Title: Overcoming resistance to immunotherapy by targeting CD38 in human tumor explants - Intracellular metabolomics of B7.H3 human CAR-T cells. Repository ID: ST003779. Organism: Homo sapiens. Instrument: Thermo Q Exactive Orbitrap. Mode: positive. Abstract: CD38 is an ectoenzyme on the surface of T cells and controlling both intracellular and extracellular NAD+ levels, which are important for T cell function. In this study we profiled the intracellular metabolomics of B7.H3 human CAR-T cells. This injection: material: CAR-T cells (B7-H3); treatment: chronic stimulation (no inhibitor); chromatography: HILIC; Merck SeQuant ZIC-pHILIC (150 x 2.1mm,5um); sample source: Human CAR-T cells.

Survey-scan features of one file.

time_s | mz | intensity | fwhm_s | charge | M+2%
97 | 804.590 | 2.8e5 | 12 | - | -
97 | 924.270 | 2.8e5 | 9 | - | -
98 | 719.579 | 2.3e6 | 15 | - | -
98 | 748.528 | 2.2e6 | 15 | 1 | -
98 | 776.558 | 1.5e6 | 17 | - | -
98 | 768.553 | 1.5e6 | 15 | 1 | -
98 | 744.555 | 1.4e6 | 21 | 1 | -
98 | 371.101 | 1.3e6 | 14 | 1 | 20
98 | 774.600 | 1.2e6 | 17 | 1 | -
98 | 766.538 | 1.2e6 | 15 | 1 | -
98 | 717.563 | 1.0e6 | 16 | - | -
98 | 815.636 | 1.0e6 | 18 | 1 | -
98 | 753.562 | 9.5e5 | 16 | 1 | -
98 | 756.554 | 8.9e5 | 16 | 1 | -
98 | 860.616 | 7.5e5 | 15 | 1 | -
98 | 690.542 | 7.1e5 | 15 | 1 | -
98 | 856.585 | 6.2e5 | 14 | 1 | -
98 | 850.251 | 5.3e5 | 13 | 1 | 75
98 | 87.398 | 5.1e5 | 15 | - | -
98 | 748.612 | 4.7e5 | 15 | - | -
98 | 728.559 | 4.6e5 | 14 | - | -
98 | 704.522 | 4.4e5 | 13 | - | -
98 | 836.545 | 3.8e5 | 14 | 1 | -
98 | 795.574 | 3.6e5 | 14 | - | -
98 | 859.605 | 3.4e5 | 13 | - | -
98 | 740.523 | 2.9e5 | 12 | - | -
98 | 89.841 | 2.9e5 | 13 | - | -
98 | 812.674 | 2.8e5 | 14 | - | -
98 | 298.082 | 2.8e5 | 9 | - | -
98 | 90.066 | 2.6e5 | 12 | - | -
99 | 820.621 | 2.1e6 | 16 | 1 | -
99 | 772.621 | 1.7e6 | 16 | - | -
99 | 772.585 | 1.5e6 | 18 | - | -
99 | 764.559 | 1.4e6 | 15 | 1 | -
99 | 730.539 | 9.9e5 | 15 | 1 | -
99 | 800.616 | 7.2e5 | 16 | 1 | -
99 | 463.131 | 6.6e5 | 12 | 1 | -
99 | 692.559 | 4.5e5 | 18 | - | -
99 | 190.072 | 4.4e5 | 15 | - | -
99 | 445.121 | 3.8e5 | 13 | - | -
99 | 742.539 | 3.5e5 | 15 | - | -
99 | 720.552 | 3.4e5 | 20 | - | -
99 | 84.508 | 3.3e5 | 14 | - | -
99 | 84.285 | 2.9e5 | 14 | - | -
99 | 764.521 | 2.9e5 | 9 | - | -
99 | 468.390 | 2.9e5 | 18 | - | -
99 | 714.543 | 2.8e5 | 12 | - | -
99 | 824.651 | 2.7e5 | 13 | - | -
99 | 612.188 | 2.6e5 | 7 | - | -
101 | 796.584 | 6.0e5 | 15 | - | -
101 | 738.544 | 5.4e5 | 15 | 1 | -
101 | 730.575 | 4.3e5 | 15 | - | -
101 | 84.509 | 4.3e5 | 18 | - | -
101 | 712.528 | 4.2e5 | 15 | - | -
101 | 804.554 | 4.0e5 | 14 | 1 | -
101 | 790.539 | 3.6e5 | 14 | - | -
101 | 754.537 | 2.8e5 | 20 | - | -
101 | 824.615 | 2.8e5 | 9 | - | -
102 | 716.559 | 2.4e6 | 15 | - | -
102 | 807.574 | 2.1e6 | 15 | - | -
102 | 814.632 | 2.0e6 | 16 | - | -
102 | 746.570 | 1.9e6 | 15 | 1 | 15
102 | 701.559 | 1.9e6 | 18 | - | -
102 | 752.558 | 1.7e6 | 20 | - | -
102 | 387.311 | 1.7e6 | 14 | - | -
102 | 223.064 | 1.2e6 | 14 | - | -
102 | 389.112 | 1.1e6 | 12 | 1 | -
102 | 742.575 | 1.1e6 | 16 | 1 | -
102 | 838.630 | 1.0e6 | 18 | - | -
102 | 714.606 | 9.7e5 | 9 | 1 | -
102 | 184.074 | 9.1e5 | 16 | - | -
102 | 778.574 | 8.1e5 | 17 | - | -
102 | 777.562 | 7.3e5 | 15 | - | -
102 | 780.590 | 6.9e5 | 17 | 1 | -
102 | 858.600 | 5.5e5 | 14 | - | -
102 | 798.600 | 5.2e5 | 16 | 1 | -
102 | 313.274 | 4.9e5 | 15 | - | -
102 | 415.342 | 4.7e5 | 13 | - | -
102 | 811.666 | 4.7e5 | 22 | - | -
102 | 452.285 | 4.4e5 | 12 | - | -
102 | 806.606 | 3.0e5 | 13 | - | -
103 | 422.348 | 1.8e6 | 15 | 1 | -
103 | 813.684 | 1.1e6 | 22 | 1 | -
103 | 686.574 | 1.1e6 | 10 | 1 | -
103 | 297.083 | 1.1e6 | 14 | - | -
103 | 87.092 | 1.0e6 | 3 | - | -
103 | 450.380 | 8.3e5 | 16 | - | -
103 | 706.538 | 6.0e5 | 15 | 1 | -
103 | 172.072 | 5.1e5 | 12 | - | -
103 | 89.071 | 4.6e5 | 6 | - | -
103 | 519.186 | 4.4e5 | 17 | - | -
103 | 740.559 | 4.3e5 | 16 | - | -
103 | 455.335 | 4.0e5 | 12 | - | -
103 | 457.239 | 4.0e5 | 19 | - | -
103 | 716.524 | 3.9e5 | 20 | - | -
103 | 729.592 | 3.8e5 | 17 | - | -
103 | 520.510 | 2.6e5 | 16 | - | -
104 | 427.304 | 1.0e6 | 16 | - | -
104 | 405.321 | 5.8e5 | 16 | - | -
104 | 720.584 | 5.3e5 | 18 | - | -
104 | 355.285 | 4.5e5 | 14 | - | -
104 | 390.321 | 4.4e5 | 14 | - | -
105 | 362.290 | 8.3e5 | 13 | - | -
105 | 702.567 | 7.3e5 | 15 | - | -
105 | 675.544 | 7.1e5 | 16 | 1 | -
105 | 295.118 | 6.6e5 | 15 | - | -
105 | 794.570 | 5.4e5 | 18 | - | -
105 | 388.314 | 4.3e5 | 14 | - | -
105 | 689.560 | 3.7e5 | 15 | - | -
105 | 401.342 | 3.1e5 | 18 | - | -
106 | 387.193 | 2.3e6 | 14 | 1 | -
106 | 536.213 | 1.8e6 | 15 | 1 | -
106 | 327.253 | 1.7e6 | 14 | 1 | -
106 | 135.081 | 1.6e6 | 20 | - | -
106 | 329.005 | 1.2e6 | 13 | - | -
106 | 441.208 | 1.1e6 | 15 | 1 | -
106 | 458.235 | 1.1e6 | 16 | - | -
106 | 305.175 | 7.5e5 | 13 | - | -
106 | 343.154 | 6.7e5 | 15 | - | -
106 | 345.264 | 6.2e5 | 13 | - | -
106 | 367.246 | 5.8e5 | 15 | - | -
106 | 107.086 | 5.5e5 | 16 | - | -
106 | 572.335 | 4.6e5 | 19 | - | -
106 | 770.504 | 4.1e5 | 12 | - | -
106 | 474.269 | 3.6e5 | 13 | - | -
106 | 299.222 | 2.9e5 | 12 | - | -
107 | 105.034 | 1.6e6 | 20 | - | -
107 | 404.219 | 4.1e5 | 16 | - | -
107 | 505.413 | 3.4e5 | 14 | - | -
107 | 352.161 | 3.1e5 | 9 | - | -
107 | 596.364 | 2.8e5 | 5 | - | -
107 | 488.302 | 2.7e5 | 10 | - | -
109 | 331.002 | 3.4e5 | 9 | - | -
109 | 353.079 | 2.9e5 | 12 | - | -
110 | 360.181 | 2.1e6 | 13 | 1 | -
110 | 473.265 | 1.5e6 | 15 | - | -
110 | 487.281 | 1.4e6 | 10 | - | -
110 | 327.008 | 1.4e6 | 13 | - | -
110 | 518.276 | 8.3e5 | 15 | - | -
110 | 448.329 | 8.3e5 | 18 | - | -
110 | 438.197 | 7.8e5 | 14 | - | -
110 | 453.168 | 7.1e5 | 14 | - | -
110 | 243.183 | 6.9e5 | 15 | - | -
110 | 276.196 | 6.5e5 | 17 | - | -
110 | 397.201 | 6.1e5 | 17 | - | -
110 | 171.138 | 4.7e5 | 13 | - | -
110 | 415.190 | 4.6e5 | 14 | - | -
110 | 459.238 | 4.3e5 | 10 | - | -
110 | 299.162 | 4.2e5 | 9 | - | -
110 | 371.047 | 4.1e5 | 10 | - | -
110 | 288.290 | 3.9e5 | 17 | - | -
110 | 446.254 | 3.2e5 | 10 | - | -
110 | 279.180 | 3.0e5 | 8 | - | -
110 | 384.296 | 2.9e5 | 9 | - | -
110 | 322.201 | 2.8e5 | 12 | - | -
110 | 428.307 | 2.6e5 | 12 | - | -
111 | 131.082 | 7.0e5 | 8 | - | -
111 | 345.275 | 5.8e5 | 12 | - | -
111 | 235.165 | 4.7e5 | 12 | - | -
111 | 535.217 | 4.4e5 | 14 | - | -
111 | 263.196 | 3.8e5 | 12 | - | -
111 | 194.093 | 3.3e5 | 12 | - | -
111 | 193.159 | 2.8e5 | 13 | - | -
111 | 480.345 | 2.7e5 | 13 | - | -
111 | 267.196 | 2.6e5 | 13 | - | -
112 | 147.040 | 5.2e5 | 10 | - | -
112 | 524.373 | 4.6e5 | 20 | - | -
112 | 280.137 | 4.1e5 | 21 | - | -
112 | 240.121 | 4.1e5 | 10 | - | -
113 | 316.212 | 1.6e6 | 12 | 1 | -
113 | 364.151 | 1.4e6 | 10 | 1 | -
113 | 369.352 | 9.6e5 | 25 | 1 | -
113 | 239.128 | 9.6e5 | 10 | - | -
113 | 496.341 | 9.3e5 | 17 | 1 | -
113 | 522.357 | 7.2e5 | 20 | 1 | -
113 | 309.227 | 5.7e5 | 10 | - | -
113 | 269.139 | 4.6e5 | 14 | - | -
113 | 229.199 | 4.2e5 | 23 | - | -
113 | 290.171 | 4.0e5 | 12 | - | -
113 | 224.056 | 3.6e5 | 12 | - | -
113 | 482.361 | 3.4e5 | 14 | - | -
113 | 191.164 | 3.3e5 | 9 | - | -
113 | 544.341 | 2.9e5 | 12 | - | -
114 | 179.093 | 2.2e6 | 8 | - | -
114 | 193.109 | 1.9e6 | 5 | - | -
114 | 123.067 | 1.8e6 | 8 | - | -
114 | 155.093 | 1.7e6 | 8 | - | -
114 | 217.120 | 1.7e6 | 8 | - | -
114 | 170.093 | 1.5e6 | 8 | - | -
114 | 175.098 | 1.4e6 | 10 | - | -
114 | 168.113 | 1.4e6 | 5 | - | -
114 | 181.109 | 1.4e6 | 8 | - | -
114 | 220.120 | 1.4e6 | 8 | - | -
114 | 156.077 | 1.4e6 | 8 | - | -
114 | 150.103 | 1.3e6 | 5 | - | -
114 | 128.082 | 1.3e6 | 8 | - | -
114 | 202.109 | 1.2e6 | 8 | - | -
114 | 191.093 | 1.2e6 | 8 | - | -
114 | 206.104 | 1.2e6 | 8 | - | -
114 | 208.120 | 1.2e6 | 7 | - | -
114 | 232.119 | 1.1e6 | 5 | - | -
114 | 178.109 | 1.1e6 | 5 | - | -
114 | 164.082 | 9.8e5 | 5 | - | -
114 | 192.139 | 9.5e5 | 10 | - | -
114 | 197.104 | 9.4e5 | 8 | - | -
114 | 209.104 | 9.3e5 | 12 | - | -
114 | 234.135 | 9.0e5 | 8 | - | -
114 | 182.093 | 8.1e5 | 7 | - | -
114 | 189.114 | 7.9e5 | 8 | - | -
114 | 192.125 | 7.2e5 | 8 | - | -
114 | 247.130 | 6.6e5 | 6 | - | -
114 | 124.051 | 6.6e5 | 8 | - | -
114 | 259.130 | 6.4e5 | 12 | - | -
114 | 183.124 | 6.3e5 | 10 | - | -
114 | 236.114 | 6.1e5 | 6 | - | -
114 | 113.090 | 5.8e5 | 16 | - | -
114 | 196.108 | 5.1e5 | 12 | - | -
114 | 244.119 | 5.0e5 | 7 | - | -
114 | 172.108 | 5.0e5 | 17 | - | -
114 | 246.135 | 5.0e5 | 7 | - | -
114 | 231.136 | 4.9e5 | 8 | - | -
114 | 233.115 | 4.7e5 | 7 | - | -
114 | 228.124 | 4.4e5 | 16 | - | -
114 | 230.104 | 4.4e5 | 9 | - | -
114 | 273.147 | 4.4e5 | 12 | - | -
114 | 113.082 | 3.9e5 | 16 | - | -
114 | 123.092 | 3.9e5 | 12 | - | -
114 | 221.139 | 3.8e5 | 9 | - | -
114 | 192.088 | 3.6e5 | 12 | - | -
114 | 101.060 | 3.2e5 | 15 | - | -
114 | 264.146 | 2.9e5 | 9 | - | -
114 | 87.100 | 2.7e5 | 14 | - | -
114 | 169.072 | 2.7e5 | 9 | - | -
116 | 390.072 | 1.3e6 | 10 | - | -
116 | 255.159 | 3.6e5 | 8 | - | -
117 | 296.132 | 9.5e5 | 10 | - | -
117 | 163.133 | 8.5e5 | 10 | - | -
117 | 301.130 | 3.5e5 | 10 | - | -
117 | 225.149 | 3.0e5 | 9 | - | -
117 | 290.269 | 2.8e5 | 21 | - | -
118 | 233.079 | 1.7e6 | 8 | - | -
118 | 362.135 | 3.8e5 | 10 | - | -
119 | 211.097 | 2.3e6 | 9 | - | -
119 | 251.186 | 2.2e6 | 8 | 1 | -
119 | 225.196 | 1.8e6 | 15 | 1 | -
119 | 239.176 | 7.2e5 | 15 | - | -
119 | 249.160 | 5.4e5 | 13 | - | -
119 | 220.134 | 4.1e5 | 8 | - | -
119 | 256.127 | 3.2e5 | 7 | - | -
119 | 273.167 | 2.9e5 | 5 | - | -
119 | 200.165 | 2.6e5 | 15 | - | -
120 | 380.164 | 2.5e6 | 7 | 1 | -
120 | 114.037 | 1.7e6 | 8 | - | -
120 | 373.062 | 1.6e6 | 7 | 1 | -
120 | 210.149 | 1.6e6 | 10 | - | -
120 | 438.170 | 1.4e6 | 9 | 1 | -
120 | 331.140 | 1.1e6 | 14 | - | -
120 | 352.133 | 9.8e5 | 8 | - | -
120 | 202.119 | 6.2e5 | 19 | - | -
120 | 209.092 | 5.0e5 | 43 | - | -
120 | 159.113 | 4.6e5 | 19 | - | -
120 | 103.076 | 4.1e5 | 5 | - | -
120 | 520.334 | 3.9e5 | 9 | - | -
120 | 564.360 | 2.9e5 | 8 | - | -
120 | 253.144 | 2.8e5 | 7 | - | -
121 | 259.119 | 9.6e5 | 16 | - | -
121 | 302.114 | 7.0e5 | 9 | - | -
121 | 360.061 | 6.1e5 | 9 | - | -
121 | 476.307 | 6.1e5 | 10 | - | -
121 | 307.111 | 6.0e5 | 9 | - | -
121 | 189.070 | 4.1e5 | 7 | - | -
121 | 371.327 | 2.6e5 | 13 | - | -
123 | 240.232 | 7.8e5 | 15 | - | -
123 | 334.140 | 6.7e5 | 10 | - | -
124 | 313.130 | 1.1e6 | 14 | 1 | -
124 | 237.170 | 4.8e5 | 8 | - | -
124 | 183.102 | 4.2e5 | 14 | - | -
124 | 211.072 | 3.1e5 | 7 | - | -
125 | 181.109 | 2.5e6 | 5 | - | -
125 | 126.066 | 2.5e6 | 5 | - | -
125 | 220.120 | 2.5e6 | 5 | - | -
125 | 175.098 | 2.5e6 | 5 | - | -
125 | 167.093 | 2.4e6 | 5 | - | -
125 | 164.093 | 2.2e6 | 5 | - | -
125 | 156.077 | 2.2e6 | 5 | - | -
125 | 168.113 | 2.2e6 | 5 | - | -
125 | 123.067 | 2.2e6 | 5 | - | -
125 | 138.066 | 2.2e6 | 5 | - | -
125 | 117.066 | 2.1e6 | 5 | - | -
125 | 170.093 | 2.1e6 | 5 | - | -
125 | 222.124 | 2.1e6 | 13 | 1 | -
125 | 128.082 | 2.1e6 | 6 | - | -
125 | 165.077 | 2.0e6 | 5 | - | -
125 | 113.071 | 2.0e6 | 5 | - | -
125 | 148.087 | 2.0e6 | 5 | - | -
125 | 206.104 | 2.0e6 | 5 | - | -
125 | 177.114 | 1.9e6 | 5 | - | -
125 | 194.104 | 1.9e6 | 5 | - | -
125 | 208.120 | 1.9e6 | 9 | - | -
125 | 165.114 | 1.9e6 | 6 | - | -
125 | 205.109 | 1.8e6 | 5 | - | -
125 | 178.109 | 1.7e6 | 9 | - | -
125 | 144.113 | 1.7e6 | 6 | - | -
125 | 202.109 | 1.7e6 | 5 | - | -
125 | 191.093 | 1.7e6 | 5 | - | -
125 | 142.098 | 1.6e6 | 13 | - | -
125 | 141.077 | 1.6e6 | 5 | - | -
125 | 188.093 | 1.5e6 | 5 | - | -
125 | 114.066 | 1.4e6 | 5 | - | -
125 | 189.114 | 1.4e6 | 5 | - | -
125 | 209.104 | 1.4e6 | 5 | - | -
125 | 184.108 | 1.3e6 | 5 | - | -
125 | 195.088 | 1.3e6 | 13 | - | -
125 | 204.125 | 1.3e6 | 6 | - | -
125 | 219.099 | 1.2e6 | 7 | - | -
125 | 216.125 | 1.2e6 | 6 | - | -
125 | 195.124 | 1.2e6 | 5 | - | -
125 | 192.125 | 1.2e6 | 13 | - | -
125 | 153.077 | 1.2e6 | 5 | - | -
125 | 234.135 | 1.2e6 | 9 | - | -
125 | 259.130 | 1.1e6 | 12 | - | -
125 | 134.072 | 1.1e6 | 13 | - | -
125 | 432.281 | 1.0e6 | 12 | - | -
125 | 109.076 | 1.0e6 | 6 | - | -
125 | 246.135 | 1.0e6 | 13 | - | -
125 | 150.066 | 9.8e5 | 12 | - | -
125 | 168.077 | 9.3e5 | 6 | - | -
125 | 162.103 | 9.0e5 | 12 | - | -
125 | 143.082 | 8.8e5 | 13 | - | -
125 | 135.067 | 8.4e5 | 5 | - | -
125 | 217.108 | 8.2e5 | 22 | - | -
125 | 180.088 | 7.7e5 | 8 | - | -
125 | 187.098 | 7.4e5 | 12 | - | -
125 | 108.056 | 7.2e5 | 8 | - | -
125 | 141.102 | 6.4e5 | 3 | - | -
125 | 191.129 | 5.9e5 | 3 | - | -
125 | 237.134 | 5.7e5 | 3 | - | -
125 | 269.186 | 5.5e5 | 12 | - | -
125 | 107.061 | 5.2e5 | 15 | - | -
125 | 234.087 | 5.1e5 | 21 | - | -
125 | 280.130 | 5.0e5 | 27 | - | -
125 | 257.150 | 4.4e5 | 21 | - | -
125 | 172.072 | 4.1e5 | 21 | - | -
125 | 198.186 | 3.6e5 | 14 | - | -
125 | 111.080 | 3.4e5 | 12 | - | -
125 | 223.108 | 3.4e5 | 16 | - | -
125 | 115.050 | 3.3e5 | 10 | - | -
126 | 244.191 | 2.3e6 | 8 | 1 | -
126 | 388.255 | 2.0e6 | 8 | 1 | -
126 | 193.061 | 1.9e6 | 8 | - | -
126 | 353.146 | 4.7e5 | 9 | - | -
126 | 85.040 | 2.9e5 | 10 | - | -
126 | 317.162 | 2.8e5 | 7 | - | -
127 | 193.144 | 1.5e6 | 7 | - | -
127 | 196.061 | 6.1e5 | 9 | - | -
127 | 266.173 | 4.2e5 | 7 | - | -
128 | 135.102 | 1.9e6 | 6 | - | -
128 | 246.243 | 1.8e6 | 12 | - | -
128 | 326.135 | 1.6e6 | 17 | - | -
128 | 218.093 | 1.3e6 | 10 | - | -
128 | 327.202 | 9.9e5 | 7 | - | -
128 | 303.145 | 9.6e5 | 9 | - | -
128 | 315.264 | 7.5e5 | 8 | - | -
128 | 312.146 | 6.6e5 | 13 | - | -
128 | 152.107 | 3.7e5 | 23 | - | -
129 | 119.082 | 2.2e6 | 5 | - | -
129 | 251.176 | 2.2e6 | 9 | 1 | -
129 | 250.132 | 1.9e6 | 8 | - | -
129 | 128.118 | 1.4e6 | 7 | - | -
129 | 242.284 | 1.2e6 | 14 | - | -
129 | 156.139 | 1.1e6 | 10 | - | -
129 | 212.165 | 8.9e5 | 8 | - | -
129 | 181.061 | 8.5e5 | 9 | - | -
129 | 421.136 | 6.4e5 | 13 | - | -
129 | 255.107 | 6.2e5 | 6 | - | -
129 | 400.245 | 5.9e5 | 9 | - | -
129 | 100.063 | 4.7e5 | 7 | - | -
129 | 219.113 | 4.4e5 | 12 | - | -
129 | 163.087 | 4.3e5 | 10 | - | -
129 | 403.125 | 4.2e5 | 23 | - | -
129 | 198.113 | 4.0e5 | 24 | - | -
129 | 270.085 | 3.8e5 | 6 | - | -
129 | 246.088 | 3.2e5 | 20 | - | -
131 | 169.109 | 2.5e6 | 10 | - | -
131 | 175.098 | 2.5e6 | 5 | - | -
131 | 150.103 | 2.4e6 | 5 | - | -
131 | 127.087 | 2.4e6 | 5 | - | -
131 | 144.113 | 2.4e6 | 5 | - | -
131 | 123.067 | 2.4e6 | 6 | - | -
131 | 145.097 | 2.4e6 | 8 | - | -
131 | 170.093 | 2.3e6 | 5 | - | -
131 | 111.092 | 2.3e6 | 10 | - | -
131 | 113.071 | 2.3e6 | 5 | - | -
131 | 164.093 | 2.3e6 | 5 | - | -
131 | 128.082 | 2.2e6 | 5 | - | -
131 | 202.109 | 1.9e6 | 5 | - | -
131 | 197.104 | 1.8e6 | 13 | - | -
131 | 205.109 | 1.7e6 | 5 | - | -
131 | 176.082 | 1.6e6 | 20 | - | -
131 | 165.077 | 1.6e6 | 5 | - | -
